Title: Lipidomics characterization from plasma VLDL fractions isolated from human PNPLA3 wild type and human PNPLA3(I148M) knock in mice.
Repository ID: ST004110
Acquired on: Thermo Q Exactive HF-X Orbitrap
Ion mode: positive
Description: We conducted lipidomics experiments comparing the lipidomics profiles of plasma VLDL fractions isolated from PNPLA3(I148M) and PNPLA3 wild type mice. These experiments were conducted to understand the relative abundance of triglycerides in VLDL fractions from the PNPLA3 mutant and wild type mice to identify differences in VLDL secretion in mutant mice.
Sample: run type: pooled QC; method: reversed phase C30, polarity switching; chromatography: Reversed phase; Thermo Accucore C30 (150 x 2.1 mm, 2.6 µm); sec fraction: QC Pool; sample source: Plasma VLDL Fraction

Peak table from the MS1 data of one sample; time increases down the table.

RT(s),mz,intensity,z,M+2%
689,880.589,3.3e5,-,-
689,744.169,2.8e5,-,-
689,663.639,2.0e5,-,-
690,332.149,4.3e5,-,-
690,759.959,1.9e5,-,-
691,766.537,6.8e5,-,-
691,796.524,5.2e5,-,-
691,1159.830,2.3e5,-,-
691,384.325,2.3e5,-,-
691,266.147,2.0e5,-,-
691,214.271,6.0e5,-,-
691,781.051,5.3e5,-,-
691,769.559,4.6e5,-,-
691,758.966,3.9e5,-,-
691,803.609,2.5e5,-,-
691,659.600,1.9e5,-,-
692,804.598,1.9e5,-,-
692,911.236,4.0e5,-,-
692,1059.245,2.1e5,-,-
692,537.165,1.8e5,-,-
693,770.060,4.4e5,-,-
693,253.090,2.4e5,-,-
693,300.201,1.9e5,-,-
693,836.604,1.9e5,-,-
693,759.653,9.9e5,-,-
693,758.673,8.6e5,-,-
693,758.440,4.0e5,-,-
694,752.518,9.4e5,-,-
694,765.704,4.4e5,-,-
694,758.181,3.7e5,-,-
694,302.560,3.4e5,-,-
694,420.331,3.2e5,-,-
694,717.525,2.9e5,-,-
694,546.487,2.1e5,-,-
694,809.631,2.0e5,-,-
694,764.691,9.2e5,-,-
694,753.510,4.0e5,-,-
694,842.521,2.9e5,-,-
694,663.419,1.9e5,-,-
695,554.392,2.1e5,-,-
695,392.313,2.1e5,-,-
695,785.674,1.9e5,-,-
695,398.761,3.3e5,-,-
695,896.223,3.0e5,-,-
695,491.442,2.5e5,-,-
695,799.695,2.0e5,-,-
696,601.470,1.9e5,-,-
696,726.213,4.5e5,-,-
696,736.541,7.3e5,-,-
696,832.295,2.8e5,1,-
696,802.699,2.1e5,-,-
697,835.604,4.4e5,-,-
697,736.506,4.0e5,-,-
697,894.220,2.9e5,-,-
697,728.212,2.4e5,-,-
697,315.122,2.3e5,-,-
697,758.418,2.1e5,-,-
697,302.566,1.8e5,-,-
697,790.573,7.3e5,-,-
697,761.530,7.3e5,-,-
697,765.540,3.6e5,-,-
697,235.912,2.3e5,-,-
697,254.907,1.9e5,-,-
698,727.464,4.4e5,1,-
698,926.264,6.4e5,-,-
698,778.551,5.2e5,-,-
698,687.442,4.1e5,-,-
698,929.264,3.2e5,-,-
699,696.500,2.8e5,-,-
699,607.389,2.5e5,-,-
699,904.296,1.1e6,-,-
699,906.296,8.6e5,-,-
699,767.540,3.8e5,1,-
699,494.476,2.4e5,-,-
699,230.123,2.0e5,-,-
700,682.485,9.6e5,-,-
700,1061.293,4.9e5,1,39
700,737.545,4.4e5,-,-
700,758.440,2.8e5,-,-
700,726.462,9.6e5,-,-
700,784.670,4.9e5,-,-
700,758.717,2.3e5,-,-
701,764.536,5.6e5,-,-
701,784.618,3.4e5,1,-
701,214.262,2.2e5,-,-
701,701.409,2.3e5,1,-
702,1060.295,8.2e5,-,-
702,700.605,4.0e5,-,-
702,788.596,1.9e5,-,-
702,785.673,2.4e5,-,-
703,905.297,9.8e5,-,-
703,927.265,5.9e5,1,-
703,282.279,2.3e5,-,-
703,907.297,4.4e5,-,-
703,430.363,2.4e5,-,-
703,761.723,2.2e5,-,-
703,266.172,2.1e5,-,-
703,1058.294,7.4e5,1,-
703,779.555,3.0e5,-,-
703,727.213,2.7e5,-,-
